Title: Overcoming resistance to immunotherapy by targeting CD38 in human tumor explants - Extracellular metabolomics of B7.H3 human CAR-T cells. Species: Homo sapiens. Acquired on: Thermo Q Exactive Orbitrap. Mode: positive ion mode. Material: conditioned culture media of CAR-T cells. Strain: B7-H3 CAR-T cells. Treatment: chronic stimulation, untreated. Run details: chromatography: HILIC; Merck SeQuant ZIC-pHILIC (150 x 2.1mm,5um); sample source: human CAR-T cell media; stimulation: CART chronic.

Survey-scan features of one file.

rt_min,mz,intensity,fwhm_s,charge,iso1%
8.41,304.087,3.0e6,13,-,-
8.41,309.042,2.9e6,13,-,-
8.41,287.060,2.6e6,13,-,-
8.41,395.133,1.9e6,10,1,16
8.41,440.157,1.3e6,12,1,25
8.41,391.183,1.0e6,12,-,-
8.41,286.064,7.3e5,12,-,-
8.41,440.218,6.9e5,12,-,-
8.41,394.137,6.7e5,9,-,-
8.41,300.645,6.4e5,33,-,-
8.41,296.098,5.9e5,17,-,-
8.41,387.019,5.4e5,8,-,-
8.41,173.103,3.9e5,36,-,-
8.43,303.090,7.3e5,13,-,-
8.43,163.072,5.7e5,15,-,-
8.43,390.178,4.4e5,10,-,-
8.43,218.114,4.3e5,14,-,-
8.43,218.077,4.1e5,10,-,-
8.43,334.140,3.9e5,9,-,-
8.43,414.103,3.6e5,14,-,-
8.44,279.119,9.3e5,16,-,-
8.44,225.048,8.6e5,10,-,-
8.44,154.098,7.0e5,22,-,-
8.44,408.061,6.4e5,14,-,-
8.44,199.083,5.5e5,8,-,-
8.44,196.061,5.1e5,15,-,-
8.44,226.082,4.9e5,39,-,-
8.44,354.103,4.1e5,54,-,-
8.44,251.111,3.7e5,7,-,-
8.44,285.072,3.7e5,15,-,-
8.46,175.091,3.7e6,13,-,-
8.46,192.087,3.3e6,11,-,-
8.46,185.056,3.2e6,10,1,8
8.46,167.045,1.4e6,10,-,-
8.46,137.035,1.2e6,10,-,-
8.46,130.098,8.9e5,15,-,-
8.46,169.061,8.3e5,13,-,-
8.46,247.058,7.8e5,10,-,-
8.46,227.066,5.4e5,11,-,-
8.46,175.085,5.2e5,13,-,-
8.46,257.124,4.8e5,12,-,-
8.46,279.059,4.2e5,8,-,-
8.46,248.096,3.9e5,18,-,-
8.46,190.119,3.7e5,17,-,-
8.48,276.144,2.4e6,10,-,-
8.48,213.088,1.1e6,17,-,-
8.48,275.135,7.1e5,13,-,-
8.48,287.081,4.3e5,9,-,-
8.48,321.093,4.3e5,29,-,-
8.48,221.113,3.7e5,14,-,-
8.50,327.109,6.3e5,9,-,-
8.50,177.088,4.1e5,15,-,-
8.50,358.125,4.1e5,44,-,-
8.50,360.086,3.9e5,12,-,-
8.52,256.093,4.0e6,11,1,11
8.52,250.092,2.8e6,15,1,11
8.52,129.066,2.4e6,10,-,-
8.52,160.061,1.9e6,10,-,-
8.52,258.110,1.4e6,13,-,-
8.52,287.135,1.3e6,13,-,-
8.52,344.135,1.2e6,11,-,-
8.52,349.091,9.1e5,7,-,-
8.52,207.098,7.6e5,11,-,-
8.52,333.093,6.3e5,14,-,-
8.52,402.079,5.0e5,11,-,-
8.52,241.082,4.7e5,15,-,-
8.52,128.034,4.4e5,23,-,-
8.52,211.019,4.3e5,6,-,-
8.54,114.092,3.3e6,61,-,-
8.54,277.103,3.3e6,14,1,10
8.54,189.087,3.1e6,13,-,-
8.54,178.071,2.9e6,13,-,-
8.54,229.082,2.5e6,13,1,12
8.54,127.050,2.0e6,10,-,-
8.54,222.097,1.5e6,9,-,-
8.54,126.103,1.4e6,14,-,-
8.54,336.068,1.4e6,10,-,-
8.54,172.061,1.2e6,16,-,-
8.54,298.094,1.1e6,7,-,-
8.54,220.082,6.4e5,15,-,-
8.54,142.050,5.8e5,16,-,-
8.54,215.150,4.6e5,16,-,-
8.54,89.071,4.6e5,38,-,-
8.54,303.049,4.0e5,5,-,-
8.54,181.061,3.9e5,11,-,-
8.54,126.066,3.9e5,35,-,-
8.54,198.076,3.8e5,17,-,-
8.54,186.160,3.6e5,72,-,-
8.56,241.130,3.3e6,11,1,14
8.56,239.139,2.9e6,17,1,14
8.56,381.087,2.7e6,9,1,21
8.56,262.129,2.5e6,9,1,13
8.56,143.045,2.2e6,7,-,-
8.56,275.088,2.1e6,9,-,-
8.56,261.054,1.8e6,8,1,18
8.56,405.190,1.4e6,18,1,26
8.56,248.076,9.9e5,11,-,-
8.56,206.072,9.8e5,16,-,-
8.56,199.072,9.4e5,9,-,-
8.56,150.066,8.9e5,8,-,-
8.56,260.124,7.7e5,9,-,-
8.56,313.151,6.7e5,11,-,-
8.56,112.039,6.6e5,11,-,-
8.56,248.137,6.2e5,11,-,-
8.56,140.071,6.1e5,32,-,-
8.56,332.075,5.4e5,8,-,-
8.56,284.076,4.6e5,13,-,-
8.56,262.092,4.4e5,17,-,-
8.56,249.054,3.8e5,8,-,-
8.56,215.114,3.7e5,7,-,-
8.58,134.081,3.9e6,8,-,-
8.58,235.093,2.9e6,9,1,10
8.58,347.076,2.1e6,6,-,-
8.58,147.077,1.7e6,15,-,-
8.58,228.098,1.5e6,14,-,-
8.58,417.148,1.4e6,10,-,-
8.58,166.090,1.3e6,21,-,-
8.58,393.118,1.3e6,6,-,-
8.58,175.119,1.2e6,32,-,-
8.58,261.156,9.5e5,14,-,-
8.58,325.052,9.3e5,8,-,-
8.58,303.119,8.9e5,14,-,-
8.58,188.103,8.4e5,20,-,-
8.58,388.162,8.1e5,8,-,-
8.58,233.063,7.7e5,8,-,-
8.58,326.089,7.7e5,7,-,-
8.58,216.087,6.2e5,8,-,-
8.58,306.057,5.8e5,8,-,-
8.58,377.086,5.8e5,8,-,-
8.58,357.141,4.5e5,10,-,-
8.58,218.102,4.2e5,10,-,-
8.60,120.066,3.9e6,15,-,-
8.60,246.097,3.7e6,9,1,13
8.60,174.077,1.5e6,20,-,-
8.60,372.131,1.1e6,7,-,-
8.60,215.066,8.9e5,9,-,-
8.60,208.082,6.9e5,9,-,-
8.60,166.071,6.8e5,18,-,-
8.60,183.087,6.4e5,8,-,-
8.60,346.079,6.3e5,6,-,-
8.60,382.151,6.0e5,6,-,-
8.60,363.050,5.9e5,5,-,-
8.60,305.098,5.2e5,13,-,-
8.60,195.077,4.4e5,22,-,-
8.60,174.040,4.2e5,15,-,-
8.60,432.131,3.9e5,7,-,-
8.62,187.108,3.6e6,10,1,9
8.62,307.026,2.6e6,7,-,-
8.62,341.124,2.1e6,6,-,-
8.62,191.066,1.8e6,21,-,-
8.62,370.115,1.6e6,8,-,-
8.62,201.087,1.6e6,31,-,-
8.62,186.076,1.1e6,17,-,-
8.62,495.078,8.4e5,5,-,-
8.62,202.070,6.1e5,16,-,-
8.62,306.030,6.0e5,7,-,-
8.62,470.168,6.0e5,7,-,-
8.62,375.071,5.7e5,6,-,-
8.62,548.201,5.6e5,8,-,-
8.62,446.094,5.4e5,5,-,-
8.62,323.000,4.7e5,5,-,-
8.62,218.066,4.7e5,10,-,-
8.62,341.059,3.7e5,11,-,-
8.62,289.055,3.7e5,18,-,-
8.64,122.071,3.6e6,7,-,-
8.64,156.029,2.6e6,16,-,-
8.64,286.140,1.5e6,10,-,-
8.64,490.121,1.4e6,6,-,-
8.64,299.135,9.4e5,14,-,-
8.64,246.061,6.5e5,10,-,-
8.64,489.125,6.0e5,8,-,-
8.64,346.125,5.6e5,11,-,-
8.64,273.108,5.5e5,14,-,-
8.64,574.196,4.7e5,6,-,-
8.64,278.087,4.5e5,14,-,-
8.64,369.119,4.1e5,8,-,-
8.65,301.075,1.9e6,9,-,-
8.65,173.056,1.8e6,21,-,-
8.65,307.066,8.1e5,18,-,-
8.65,368.136,7.3e5,10,-,-
8.65,248.113,5.3e5,10,-,-
8.65,333.099,5.2e5,14,-,-
8.67,144.066,3.3e6,10,-,-
8.67,191.103,1.2e6,13,-,-
8.67,315.088,6.5e5,10,-,-
8.67,235.030,5.9e5,16,-,-
8.67,110.024,4.8e5,16,-,-
8.69,202.035,3.0e6,11,1,8
8.71,263.087,7.4e5,15,-,-
8.73,351.159,1.5e6,15,1,17
8.73,142.086,8.2e5,36,-,-
8.73,184.133,6.6e5,11,-,-
8.75,133.032,6.8e5,24,-,-
8.75,104.117,6.3e5,15,-,-
8.75,212.056,4.8e5,10,-,-
8.75,133.061,3.9e5,6,-,-
8.77,200.165,2.9e6,11,-,-
8.77,120.081,2.4e6,29,-,-
8.77,219.134,2.1e6,15,1,9
8.77,285.047,2.1e6,21,-,-
